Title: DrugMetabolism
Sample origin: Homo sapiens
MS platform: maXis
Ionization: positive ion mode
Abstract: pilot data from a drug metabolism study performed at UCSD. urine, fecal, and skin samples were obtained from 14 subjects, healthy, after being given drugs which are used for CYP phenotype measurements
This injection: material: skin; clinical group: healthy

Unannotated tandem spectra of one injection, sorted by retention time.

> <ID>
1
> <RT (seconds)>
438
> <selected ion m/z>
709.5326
peak | MZ | Int.
1 | 87.039 | 9
2 | 99.075 | 9
3 | 108.083 | 13
4 | 115.072 | 7
5 | 117.087 | 30
6 | 137.102 | 13
7 | 166.126 | 13
8 | 175.131 | 22
9 | 186.122 | 10
10 | 195.802 | 15
11 | 204.155 | 9
12 | 215.146 | 10
13 | 224.166 | 7
14 | 233.172 | 13
15 | 234.836 | 7
16 | 235.163 | 7
17 | 243.156 | 7
18 | 244.161 | 9
19 | 273.190 | 12
20 | 298.877 | 6
21 | 349.264 | 7
22 | 365.135 | 100
23 | 366.146 | 10
24 | 505.342 | 9
25 | 543.374 | 6
26 | 563.368 | 16
27 | 707.507 | 7
28 | 707.582 | 13
$$$$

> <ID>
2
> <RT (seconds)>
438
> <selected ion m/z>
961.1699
peak | MZ | Int.
1 | 101.092 | 3
2 | 175.132 | 5
3 | 186.114 | 3
4 | 206.143 | 3
5 | 215.147 | 4
6 | 223.050 | 3
7 | 389.256 | 9
8 | 429.086 | 3
9 | 463.283 | 4
10 | 487.353 | 3
11 | 619.488 | 4
12 | 621.421 | 4
13 | 628.756 | 3
14 | 633.376 | 3
15 | 677.448 | 3
16 | 679.467 | 5
17 | 781.465 | 3
18 | 796.586 | 3
19 | 957.268 | 3
20 | 957.672 | 3
21 | 957.873 | 3
22 | 958.193 | 8
23 | 958.432 | 3
24 | 958.686 | 21
25 | 958.968 | 4
26 | 959.186 | 11
27 | 959.659 | 38
28 | 961.165 | 100
$$$$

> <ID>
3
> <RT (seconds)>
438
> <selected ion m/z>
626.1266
peak | MZ | Int.
1 | 108.081 | 3
2 | 117.085 | 3
3 | 478.992 | 2
4 | 540.011 | 3
5 | 541.013 | 5
6 | 622.027 | 16
7 | 623.030 | 100
8 | 624.034 | 21
$$$$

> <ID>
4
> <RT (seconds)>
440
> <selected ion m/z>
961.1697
peak | MZ | Int.
1 | 99.080 | 5
2 | 157.119 | 3
3 | 215.143 | 2
4 | 217.108 | 2
5 | 262.201 | 2
6 | 299.066 | 2
7 | 371.109 | 2
8 | 429.103 | 2
9 | 447.297 | 2
10 | 448.301 | 3
11 | 506.329 | 3
12 | 563.360 | 2
13 | 566.953 | 2
14 | 679.454 | 4
15 | 690.599 | 2
16 | 777.553 | 2
17 | 853.585 | 2
18 | 874.204 | 2
19 | 894.682 | 2
20 | 950.165 | 2
21 | 957.643 | 2
22 | 958.184 | 9
23 | 958.257 | 2
24 | 958.675 | 6
25 | 959.194 | 8
26 | 959.411 | 3
27 | 959.650 | 19
28 | 961.165 | 100
$$$$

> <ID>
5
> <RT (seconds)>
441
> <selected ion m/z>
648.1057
peak | MZ | Int.
1 | 85.056 | 2
2 | 87.047 | 3
3 | 117.086 | 6
4 | 174.069 | 4
5 | 213.789 | 2
6 | 233.135 | 3
7 | 233.172 | 3
8 | 247.831 | 3
9 | 248.164 | 3
10 | 252.122 | 2
11 | 256.163 | 2
12 | 307.102 | 4
13 | 309.144 | 2
14 | 331.208 | 2
15 | 337.105 | 100
16 | 338.076 | 4
17 | 338.109 | 20
18 | 357.204 | 5
19 | 365.140 | 2
20 | 447.305 | 3
21 | 487.842 | 3
22 | 494.298 | 2
23 | 496.353 | 3
24 | 505.317 | 2
25 | 613.412 | 2
26 | 621.418 | 3
27 | 622.019 | 3
28 | 648.105 | 48
$$$$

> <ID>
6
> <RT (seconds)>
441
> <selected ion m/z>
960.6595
peak | MZ | Int.
1 | 117.088 | 3
2 | 177.148 | 1
3 | 271.143 | 1
4 | 301.141 | 1
5 | 319.212 | 2
6 | 337.032 | 1
7 | 337.115 | 2
8 | 371.241 | 1
9 | 374.750 | 2
10 | 389.248 | 2
11 | 447.288 | 2
12 | 563.379 | 3
13 | 564.394 | 2
14 | 570.859 | 1
15 | 620.378 | 1
16 | 622.021 | 2
17 | 679.466 | 2
18 | 737.506 | 2
19 | 738.519 | 2
20 | 766.327 | 1
21 | 794.544 | 2
22 | 795.552 | 2
23 | 950.046 | 2
24 | 957.682 | 2
25 | 958.182 | 6
26 | 958.323 | 1
27 | 958.681 | 10
28 | 960.663 | 100
$$$$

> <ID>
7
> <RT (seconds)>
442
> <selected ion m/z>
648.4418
peak | MZ | Int.
1 | 81.026 | 4
2 | 99.076 | 2
3 | 108.081 | 3
4 | 117.087 | 2
5 | 175.133 | 3
6 | 203.090 | 4
7 | 207.014 | 3
8 | 213.783 | 2
9 | 244.161 | 3
10 | 247.834 | 4
11 | 251.057 | 2
12 | 267.171 | 4
13 | 335.226 | 2
14 | 337.105 | 100
15 | 337.158 | 2
16 | 338.107 | 15
17 | 365.156 | 2
18 | 389.260 | 2
19 | 408.266 | 2
20 | 437.290 | 2
21 | 444.277 | 2
22 | 496.319 | 2
23 | 505.339 | 2
24 | 648.440 | 47
$$$$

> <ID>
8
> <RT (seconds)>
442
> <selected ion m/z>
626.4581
peak | MZ | Int.
1 | 79.062 | 2
2 | 87.040 | 3
3 | 99.077 | 3
4 | 108.084 | 8
5 | 115.071 | 3
6 | 117.087 | 12
7 | 137.104 | 2
8 | 157.123 | 2
9 | 166.127 | 5
10 | 175.131 | 12
11 | 185.951 | 2
12 | 195.148 | 3
13 | 233.172 | 9
14 | 243.940 | 6
15 | 245.936 | 7
16 | 246.936 | 3
17 | 287.937 | 3
18 | 290.925 | 3
19 | 351.968 | 2
20 | 353.960 | 3
21 | 367.266 | 3
22 | 456.989 | 3
23 | 476.996 | 2
24 | 541.011 | 7
25 | 559.018 | 3
26 | 622.028 | 5
27 | 623.032 | 100
28 | 624.036 | 25
$$$$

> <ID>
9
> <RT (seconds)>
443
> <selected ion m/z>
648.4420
peak | MZ | Int.
1 | 87.032 | 2
2 | 99.078 | 7
3 | 108.080 | 5
4 | 117.087 | 5
5 | 141.869 | 2
6 | 173.114 | 3
7 | 175.136 | 5
8 | 186.122 | 4
9 | 233.134 | 2
10 | 233.803 | 3
11 | 247.827 | 8
12 | 262.195 | 2
13 | 267.175 | 5
14 | 292.226 | 3
15 | 337.105 | 100
16 | 338.114 | 14
17 | 342.217 | 3
18 | 389.248 | 2
19 | 409.268 | 4
20 | 409.779 | 3
21 | 447.293 | 4
22 | 467.306 | 4
23 | 474.278 | 2
24 | 516.890 | 3
25 | 546.365 | 3
26 | 554.380 | 3
27 | 602.403 | 3
28 | 648.437 | 82
$$$$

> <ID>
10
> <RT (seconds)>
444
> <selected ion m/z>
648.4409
peak | MZ | Int.
1 | 87.038 | 3
2 | 117.090 | 5
3 | 137.104 | 3
4 | 155.082 | 2
5 | 175.135 | 4
6 | 233.176 | 5
7 | 233.798 | 2
8 | 247.049 | 2
9 | 247.825 | 4
10 | 267.181 | 3
11 | 328.179 | 3
12 | 337.104 | 100
13 | 337.168 | 2
14 | 338.107 | 16
15 | 389.254 | 2
16 | 447.293 | 4
17 | 588.573 | 2
18 | 648.441 | 76
$$$$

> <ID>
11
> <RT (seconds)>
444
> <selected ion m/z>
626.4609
peak | MZ | Int.
1 | 79.060 | 4
2 | 99.077 | 4
3 | 108.082 | 5
4 | 117.087 | 14
5 | 118.091 | 4
6 | 137.104 | 6
7 | 157.119 | 5
8 | 175.132 | 16
9 | 176.136 | 4
10 | 212.915 | 3
11 | 233.176 | 10
12 | 243.941 | 5
13 | 247.932 | 6
14 | 274.921 | 3
15 | 290.926 | 4
16 | 291.218 | 5
17 | 309.958 | 3
18 | 332.960 | 4
19 | 367.269 | 3
20 | 393.965 | 3
21 | 394.976 | 3
22 | 456.995 | 4
23 | 477.988 | 5
24 | 478.995 | 5
25 | 541.012 | 16
26 | 622.031 | 7
27 | 623.030 | 100
28 | 624.042 | 19
$$$$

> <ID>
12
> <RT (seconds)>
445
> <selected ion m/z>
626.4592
peak | MZ | Int.
1 | 87.039 | 4
2 | 99.075 | 4
3 | 108.082 | 11
4 | 115.071 | 8
5 | 117.087 | 21
6 | 137.102 | 8
7 | 157.124 | 2
8 | 166.128 | 8
9 | 175.132 | 9
10 | 204.148 | 2
11 | 227.919 | 3
12 | 233.174 | 11
13 | 234.181 | 3
14 | 243.943 | 4
15 | 247.935 | 5
16 | 274.935 | 5
17 | 289.944 | 4
18 | 291.216 | 6
19 | 331.955 | 3
20 | 394.972 | 3
21 | 458.976 | 3
22 | 477.994 | 3
23 | 478.994 | 3
24 | 540.964 | 3
25 | 541.007 | 11
26 | 622.617 | 3
27 | 623.030 | 100
28 | 624.033 | 27
$$$$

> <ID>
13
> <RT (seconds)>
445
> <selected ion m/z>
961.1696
peak | MZ | Int.
1 | 204.089 | 1
2 | 211.018 | 1
3 | 249.030 | 1
4 | 261.137 | 1
5 | 295.031 | 1
6 | 295.121 | 1
7 | 331.230 | 1
8 | 337.098 | 2
9 | 339.108 | 1
10 | 371.111 | 1
11 | 405.176 | 1
12 | 461.437 | 1
13 | 532.353 | 1
14 | 585.236 | 1
15 | 621.405 | 1
16 | 679.458 | 3
17 | 737.495 | 2
18 | 841.849 | 1
19 | 851.561 | 2
20 | 853.584 | 1
21 | 859.046 | 1
22 | 892.706 | 1
23 | 936.623 | 1
24 | 958.177 | 4
25 | 958.685 | 3
26 | 959.191 | 4
27 | 959.655 | 4
28 | 961.166 | 100
$$$$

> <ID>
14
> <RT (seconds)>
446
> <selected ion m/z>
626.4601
peak | MZ | Int.
1 | 81.062 | 4
2 | 87.039 | 6
3 | 99.074 | 8
4 | 101.093 | 5
5 | 108.081 | 13
6 | 115.071 | 8
7 | 117.087 | 29
8 | 137.104 | 10
9 | 157.120 | 5
10 | 166.126 | 9
11 | 175.132 | 14
12 | 195.143 | 4
13 | 233.176 | 5
14 | 246.926 | 3
15 | 247.931 | 3
16 | 267.939 | 3
17 | 285.955 | 3
18 | 287.950 | 2
19 | 288.931 | 3
20 | 291.215 | 3
21 | 476.999 | 5
22 | 479.004 | 3
23 | 540.021 | 3
24 | 541.012 | 6
25 | 559.016 | 5
26 | 622.028 | 6
27 | 623.033 | 100
28 | 624.038 | 30
$$$$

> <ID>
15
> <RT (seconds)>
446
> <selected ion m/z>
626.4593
peak | MZ | Int.
1 | 87.038 | 6
2 | 99.077 | 5
3 | 101.092 | 3
4 | 108.082 | 7
5 | 115.073 | 7
6 | 117.088 | 21
7 | 137.110 | 7
8 | 175.132 | 12
9 | 233.175 | 4
10 | 245.939 | 4
11 | 246.920 | 5
12 | 289.947 | 3
13 | 290.926 | 2
14 | 291.218 | 3
15 | 331.964 | 4
16 | 332.937 | 3
17 | 354.945 | 3
18 | 367.272 | 3
19 | 414.972 | 4
20 | 477.987 | 3
21 | 478.995 | 3
22 | 540.009 | 4
23 | 541.007 | 5
24 | 542.013 | 3
25 | 559.010 | 4
26 | 622.025 | 5
27 | 623.032 | 100
28 | 624.032 | 26
$$$$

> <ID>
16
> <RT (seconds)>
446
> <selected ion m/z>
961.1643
peak | MZ | Int.
1 | 81.024 | 1
2 | 108.083 | 1
3 | 117.071 | 1
4 | 217.100 | 1
5 | 272.146 | 1
6 | 300.850 | 1
7 | 360.072 | 1
8 | 369.083 | 1
9 | 441.793 | 1
10 | 447.309 | 1
11 | 484.662 | 1
12 | 563.369 | 1
13 | 621.585 | 1
14 | 648.393 | 1
15 | 679.458 | 1
16 | 738.508 | 1
17 | 789.491 | 1
18 | 795.542 | 1
19 | 796.550 | 1
20 | 835.378 | 1
21 | 903.559 | 1
22 | 955.372 | 1
23 | 958.190 | 2
24 | 958.684 | 2
25 | 959.201 | 5
26 | 959.260 | 1
27 | 959.661 | 1
28 | 961.165 | 100
$$$$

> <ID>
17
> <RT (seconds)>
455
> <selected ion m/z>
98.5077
peak | MZ | Int.
1 | 86.001 | 11
2 | 86.999 | 100
3 | 88.008 | 12
4 | 96.004 | 86
5 | 96.056 | 5
6 | 97.006 | 22
$$$$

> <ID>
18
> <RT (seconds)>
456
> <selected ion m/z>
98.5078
peak | MZ | Int.
1 | 87.001 | 100
2 | 90.941 | 9
3 | 95.982 | 10
4 | 96.005 | 79
5 | 96.037 | 4
6 | 97.005 | 13
$$$$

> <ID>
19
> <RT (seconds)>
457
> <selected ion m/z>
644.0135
peak | MZ | Int.
1 | 77.033 | 6
2 | 115.954 | 7
3 | 134.920 | 6
4 | 184.014 | 8
5 | 226.896 | 6
6 | 311.814 | 6
7 | 337.100 | 7
8 | 366.202 | 6
9 | 369.772 | 6
10 | 399.075 | 5
11 | 437.276 | 8
12 | 447.164 | 6
13 | 449.700 | 8
14 | 472.211 | 7
15 | 476.725 | 5
16 | 486.478 | 6
17 | 503.676 | 8
18 | 553.206 | 7
19 | 557.063 | 9
20 | 560.709 | 7
21 | 564.159 | 9
22 | 571.394 | 7
23 | 590.700 | 8
24 | 594.017 | 11
25 | 596.971 | 7
26 | 605.168 | 7
27 | 618.175 | 7
28 | 644.010 | 100
$$$$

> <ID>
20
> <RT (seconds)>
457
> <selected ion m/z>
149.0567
peak | MZ | Int.
1 | 105.031 | 10
2 | 106.957 | 8
3 | 108.954 | 7
4 | 112.952 | 5
5 | 116.972 | 6
6 | 118.964 | 5
7 | 126.961 | 6
8 | 136.924 | 5
9 | 145.967 | 6
10 | 146.961 | 5
11 | 149.059 | 100
$$$$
